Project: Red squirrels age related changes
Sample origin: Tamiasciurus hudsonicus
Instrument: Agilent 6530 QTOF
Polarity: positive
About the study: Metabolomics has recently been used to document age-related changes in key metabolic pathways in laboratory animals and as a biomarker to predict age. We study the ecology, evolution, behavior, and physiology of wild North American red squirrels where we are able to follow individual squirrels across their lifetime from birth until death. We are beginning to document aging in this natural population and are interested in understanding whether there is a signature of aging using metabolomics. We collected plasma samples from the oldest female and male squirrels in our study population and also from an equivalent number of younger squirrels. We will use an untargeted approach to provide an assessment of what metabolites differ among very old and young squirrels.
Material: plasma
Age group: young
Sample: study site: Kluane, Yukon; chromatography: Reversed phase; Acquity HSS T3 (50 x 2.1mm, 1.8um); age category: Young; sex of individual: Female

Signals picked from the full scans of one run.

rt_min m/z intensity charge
22.28 586.307 5.1e3 -
22.28 678.474 2.5e3 1
22.28 297.147 1.6e4 2
22.28 570.354 1.6e4 1
22.28 275.635 9.5e3 2
22.28 277.633 8.6e3 2
22.28 523.799 8.1e3 -
22.28 298.145 6.4e3 2
22.28 599.439 6.0e3 1
22.28 526.801 5.6e3 -
22.28 296.146 4.8e3 -
22.28 598.266 4.5e3 -
22.28 727.457 4.2e3 1
22.28 295.644 2.8e3 -
22.29 770.963 9.0e3 2
22.29 773.464 8.9e3 2
22.29 770.463 4.4e3 -
22.30 478.327 8.1e3 1
22.33 184.073 3.2e3 -
22.33 990.111 2.4e3 -
22.33 775.984 1.1e4 2
22.33 537.309 7.5e3 2
22.33 971.606 7.3e3 1
22.33 784.973 5.0e3 2
22.33 611.308 3.5e3 -
22.33 989.625 2.6e3 -
22.33 783.468 2.3e3 2
22.34 975.639 9.8e3 1
22.34 528.822 9.6e3 -
22.34 476.276 7.5e3 -
22.34 778.992 5.7e3 2
22.34 536.306 4.4e3 2
22.34 655.334 4.0e3 1
22.34 494.292 3.8e3 -
22.34 699.363 3.2e3 -
22.34 791.487 3.0e3 2
22.34 535.799 2.6e3 -
22.35 787.983 7.6e3 2
22.35 502.303 7.3e3 -
22.35 997.626 5.4e3 1
22.35 507.313 5.0e3 -
22.35 796.972 4.3e3 2
22.35 790.992 4.2e3 2
22.35 297.238 3.8e3 -
22.35 800.987 3.6e3 2
22.35 269.644 2.6e3 -
22.35 276.133 2.6e3 -
22.35 420.744 2.6e3 2
22.35 541.825 2.3e3 -
22.36 307.195 1.0e4 1
22.36 526.299 9.7e3 1
22.36 550.309 4.7e3 2
22.36 275.135 3.1e3 -
22.36 295.646 2.6e3 -
22.36 259.646 2.5e3 -
22.37 329.177 1.0e4 1
22.37 301.643 6.2e3 -
22.37 299.257 4.1e3 -
22.37 271.633 2.4e3 -
22.38 341.266 1.4e4 -
22.38 576.284 5.2e3 -
22.38 586.309 4.8e3 1
22.38 484.437 3.4e3 -
22.38 182.981 3.2e3 -
22.38 140.961 3.2e3 -
22.38 351.252 3.1e3 -
22.38 300.641 2.6e3 -
22.38 304.656 1.4e4 2
22.38 371.294 1.3e4 -
22.38 141.960 1.2e4 -
22.38 140.995 1.0e4 -
22.38 594.355 6.8e3 -
22.38 313.642 5.1e3 -
22.38 116.986 4.7e3 -
22.38 142.990 4.0e3 -
22.38 368.425 3.8e3 -
22.38 167.013 3.6e3 -
22.38 335.258 3.3e3 -
22.38 279.646 3.1e3 -
22.38 443.332 3.1e3 -
22.38 411.316 3.0e3 -
22.38 487.358 3.0e3 -
22.38 283.264 2.9e3 -
22.38 174.957 2.9e3 -
22.38 399.311 2.7e3 -
22.38 433.300 2.5e3 -
22.38 357.242 2.4e3 -
22.38 437.271 2.4e3 -
22.39 145.955 1.4e4 -
22.39 99.970 1.2e4 -
22.39 506.361 1.1e4 -
22.39 305.245 5.2e3 -
22.39 101.965 4.6e3 -
22.39 269.244 4.0e3 -
22.39 168.983 3.3e3 -
22.39 302.244 3.2e3 -
22.39 566.322 3.1e3 -
22.39 619.438 3.0e3 -
22.39 159.000 2.8e3 -
22.39 363.310 2.8e3 -
22.39 558.347 2.7e3 -
22.39 110.009 2.4e3 -
22.39 98.963 2.4e3 -
22.40 537.317 5.8e3 -
22.40 553.322 5.5e3 2
22.40 612.322 4.7e3 -
22.40 565.330 4.7e3 2
22.40 575.409 3.6e3 1
22.40 274.656 3.5e3 -
22.40 578.284 3.3e3 1
22.41 473.346 1.1e4 1
22.41 552.317 1.0e4 2
22.41 789.495 4.8e3 -
22.41 561.310 4.3e3 2
22.41 468.388 3.2e3 -
22.41 607.311 3.1e3 1
22.41 835.992 2.8e3 2
22.41 240.100 2.6e3 -
22.41 821.980 2.5e3 -
22.41 798.991 2.4e3 -
22.41 823.483 2.3e3 2
22.42 805.008 1.6e4 2
22.42 549.315 1.4e4 2
22.42 809.985 7.7e3 2
22.42 548.815 6.9e3 -
22.42 625.455 5.5e3 1
22.42 809.486 4.4e3 -
22.42 291.640 2.8e3 -
22.43 517.372 9.3e3 -
22.44 354.409 1.4e4 1
22.44 551.814 1.0e4 -
22.44 504.342 6.7e3 -
22.44 804.001 3.6e3 -
22.45 520.809 9.0e3 -
22.45 780.978 8.8e3 1
22.45 561.393 8.4e3 -
22.45 605.422 8.4e3 -
22.45 649.449 7.5e3 1
22.45 959.614 4.8e3 1
22.45 530.793 2.7e3 -
22.45 600.468 2.3e3 -
22.46 290.640 1.5e4 2
22.46 288.641 1.2e4 -
22.46 529.299 7.6e3 2
22.46 693.477 6.1e3 1
22.46 737.503 4.2e3 1
22.46 791.978 3.0e3 2
22.46 644.493 2.8e3 -
22.46 562.309 2.6e3 -
22.46 788.982 2.6e3 1
22.46 355.283 2.4e3 -
22.46 462.298 2.4e3 -
22.46 521.803 2.3e3 -
22.47 259.633 1.1e4 2
22.47 536.366 7.7e3 -
22.47 560.313 7.1e3 -
22.47 528.325 6.1e3 -
22.47 288.142 4.9e3 -
22.47 561.309 4.3e3 -
22.47 970.671 3.7e3 1
22.47 624.282 3.3e3 -
22.47 528.815 3.3e3 -
22.47 282.654 2.8e3 -
22.47 795.999 2.5e3 -
22.48 606.309 8.2e3 1
22.48 617.278 5.1e3 -
22.48 614.262 2.9e3 -
22.48 449.324 2.6e3 -
22.48 267.648 5.3e3 -
22.48 558.351 4.5e3 -
22.49 612.323 7.4e3 1
22.49 602.297 7.2e3 1
22.49 351.251 5.9e3 -
22.49 321.239 4.9e3 -
22.49 394.760 3.5e3 2
22.49 313.171 2.9e3 -
22.49 984.681 2.5e3 1
22.49 674.429 2.5e3 -
22.49 788.503 2.4e3 -
22.50 308.192 1.1e4 -
22.50 463.338 9.5e3 1
22.50 267.163 8.6e3 -
22.50 307.228 7.1e3 -
22.50 311.252 4.5e3 -
22.50 365.188 3.8e3 -
22.50 585.374 3.4e3 -
22.50 154.598 3.0e3 -
22.50 487.351 2.9e3 1
22.50 728.442 2.5e3 1
22.51 438.299 1.3e4 -
22.51 104.107 7.3e3 -
22.51 305.660 5.7e3 2
22.51 543.324 4.8e3 -
22.51 388.760 4.6e3 2
22.51 458.302 2.4e3 -
22.51 796.499 2.4e3 -
22.52 401.268 8.1e3 -
22.52 600.325 7.9e3 -
22.52 282.643 5.9e3 2
22.52 460.282 4.4e3 -
22.52 457.792 4.1e3 -
22.52 789.998 4.1e3 2
22.52 972.683 4.0e3 1
22.52 245.226 3.7e3 -
22.52 794.490 3.6e3 1
22.52 606.294 3.4e3 -
22.52 425.283 3.3e3 -
22.52 777.521 2.4e3 -
22.52 989.665 2.3e3 -
22.53 197.120 1.6e4 2
22.53 372.311 1.4e4 1
22.53 263.237 1.4e4 1
22.53 283.641 1.3e4 2
22.53 538.315 1.3e4 2
22.53 304.156 1.1e4 2
22.53 784.000 7.5e3 2
22.53 460.781 7.2e3 -
22.53 590.298 6.6e3 1
22.53 612.555 6.0e3 1
22.53 540.317 5.9e3 -
22.53 792.995 5.9e3 2
22.53 284.640 5.9e3 2
22.53 411.207 5.8e3 1
22.53 305.153 5.5e3 -
22.53 787.007 5.1e3 2
22.53 605.279 4.9e3 -
22.53 521.343 4.4e3 -
22.53 459.782 3.1e3 -
22.53 338.275 3.0e3 -
22.53 614.277 2.9e3 -
22.53 613.451 2.5e3 -
22.53 365.266 8.4e3 1
22.53 490.293 5.6e3 -
22.53 283.261 2.8e3 -
22.53 282.145 2.4e3 -
22.53 584.285 2.3e3 -
22.54 256.263 1.2e4 1
22.54 399.311 3.6e3 -
22.54 278.245 2.8e3 -
22.54 557.824 2.6e3 -
22.55 491.334 8.5e3 1
22.55 470.799 3.2e3 -
22.55 413.767 3.1e3 -
22.55 690.431 2.4e3 1
22.55 581.348 2.3e3 -
22.55 636.418 2.3e3 -
22.56 302.650 1.2e4 2
22.56 260.658 8.2e3 -
22.56 567.342 6.2e3 2
22.56 303.649 5.8e3 -
22.56 301.651 4.3e3 2
22.56 554.343 3.3e3 -
22.56 415.284 3.2e3 -
22.56 586.322 3.1e3 1
22.56 577.323 2.7e3 -
22.56 566.320 2.5e3 -
22.56 578.322 2.3e3 -
22.56 301.148 2.3e3 -
22.57 140.995 1.3e4 -
22.57 279.232 1.1e4 1
22.57 440.314 9.8e3 1
22.57 335.152 8.4e3 -
22.57 317.180 7.6e3 -
22.57 507.334 5.5e3 -
22.57 528.317 5.3e3 -
22.57 628.314 4.9e3 1
22.57 182.980 4.1e3 -
22.57 608.563 4.0e3 1
22.57 337.150 3.9e3 -
22.57 462.300 3.6e3 -
22.57 126.986 3.3e3 -
22.57 576.326 3.1e3 -
22.57 159.093 3.1e3 -
22.57 110.009 2.7e3 -
22.57 127.957 2.5e3 -
22.57 643.295 2.4e3 -
22.57 481.313 2.3e3 -
22.58 99.969 1.4e4 -
22.58 141.959 1.3e4 -
22.58 305.245 9.4e3 -
22.58 311.256 7.5e3 1
22.58 101.965 6.5e3 -
22.58 116.986 5.4e3 -
22.58 142.990 4.9e3 -
22.58 283.263 4.4e3 1
22.58 167.012 4.4e3 -
22.58 597.344 3.3e3 -
22.58 473.327 2.7e3 -
22.58 98.962 2.7e3 -
22.58 158.999 2.5e3 -
22.58 188.979 2.3e3 -
22.59 555.344 5.8e3 2
22.59 564.328 4.9e3 1
22.59 634.574 4.6e3 -
22.59 420.775 3.2e3 -
22.59 820.026 2.4e3 2
22.60 464.315 1.3e4 1
22.60 553.331 1.1e4 2
22.60 608.324 9.0e3 1
22.60 289.649 7.8e3 2
22.60 240.100 7.8e3 -
22.60 614.341 7.2e3 -
22.60 814.016 5.9e3 2
22.60 563.333 4.4e3 -
22.60 634.579 4.2e3 -
22.60 551.832 3.8e3 -
22.60 486.298 3.5e3 -
22.60 665.297 2.5e3 1
22.60 837.008 2.3e3 2
22.60 562.856 2.3e3 -
22.61 808.034 1.4e4 2
22.61 805.025 1.2e4 2
22.61 291.649 7.9e3 -
22.61 626.301 6.5e3 1
22.61 312.164 6.2e3 -
22.61 562.327 6.0e3 -
22.61 429.335 5.1e3 -
22.61 311.666 4.8e3 -
22.61 310.164 3.7e3 2
22.61 616.277 3.6e3 -
22.61 289.150 3.5e3 -
22.61 550.829 3.2e3 -
22.61 618.273 2.8e3 -
22.61 809.538 2.8e3 -
22.61 813.007 2.7e3 -
22.62 399.309 1.2e4 -
22.62 504.312 1.1e4 -
22.62 451.320 4.4e3 -
22.62 408.777 4.2e3 -
22.63 443.333 1.5e4 1
22.63 604.312 8.0e3 1
22.63 650.438 7.5e3 -
22.63 293.178 4.6e3 -
22.63 660.592 4.4e3 -
22.63 127.960 3.5e3 -
22.63 297.278 3.2e3 -
22.63 287.663 3.1e3 -
22.63 494.348 2.8e3 -
22.63 615.346 2.7e3 -
22.63 800.528 2.4e3 -
22.63 487.360 1.4e4 -
22.63 415.321 1.2e4 1
22.63 437.304 1.0e4 1
22.63 704.450 7.8e3 1
22.63 352.181 6.6e3 -
22.63 535.348 6.2e3 2
22.63 453.316 2.9e3 -
22.63 673.424 2.3e3 -
22.63 884.533 2.3e3 -
22.64 273.666 1.5e4 -
22.64 532.362 1.3e4 1
22.64 575.409 1.2e4 -
22.64 619.436 1.0e4 -
22.64 335.256 9.6e3 -
22.64 663.463 8.7e3 1
22.64 610.576 6.7e3 1
22.64 707.489 6.6e3 1
22.64 751.516 4.3e3 1
22.64 576.406 4.2e3 -
22.64 174.957 4.2e3 -
22.64 309.240 4.1e3 -
22.64 614.482 4.0e3 -
22.64 409.280 3.7e3 -
22.64 588.319 3.5e3 -
22.64 795.541 3.1e3 1
22.64 383.206 2.8e3 -
22.64 658.508 2.7e3 -
22.64 647.446 2.4e3 -
22.64 139.984 2.3e3 -
22.64 702.525 2.3e3 -
22.65 186.981 1.6e4 -
22.65 443.207 8.4e3 -
22.65 466.329 8.1e3 -
22.65 274.213 8.0e3 -
22.65 351.253 6.8e3 -
22.65 475.330 5.2e3 1
22.65 382.211 4.7e3 -
22.65 286.229 4.4e3 -
22.65 414.233 4.3e3 -
22.65 313.274 4.2e3 -
22.65 182.976 4.2e3 -
22.65 185.114 4.1e3 -
22.65 555.333 3.7e3 -
22.65 467.327 3.5e3 -
22.65 424.779 3.5e3 2
22.65 365.264 3.3e3 -
22.65 477.353 3.3e3 -
22.65 439.210 3.2e3 -
22.65 185.989 2.9e3 -
22.65 176.953 2.7e3 -
22.65 883.543 2.6e3 -
22.65 539.376 2.6e3 -
22.66 379.283 1.6e4 -
22.66 168.982 1.3e4 1
22.66 522.597 8.8e3 1
22.66 212.120 5.8e3 -
22.66 654.603 4.3e3 -
22.66 173.961 3.4e3 -
22.66 864.539 3.2e3 1
22.66 870.553 2.8e3 -
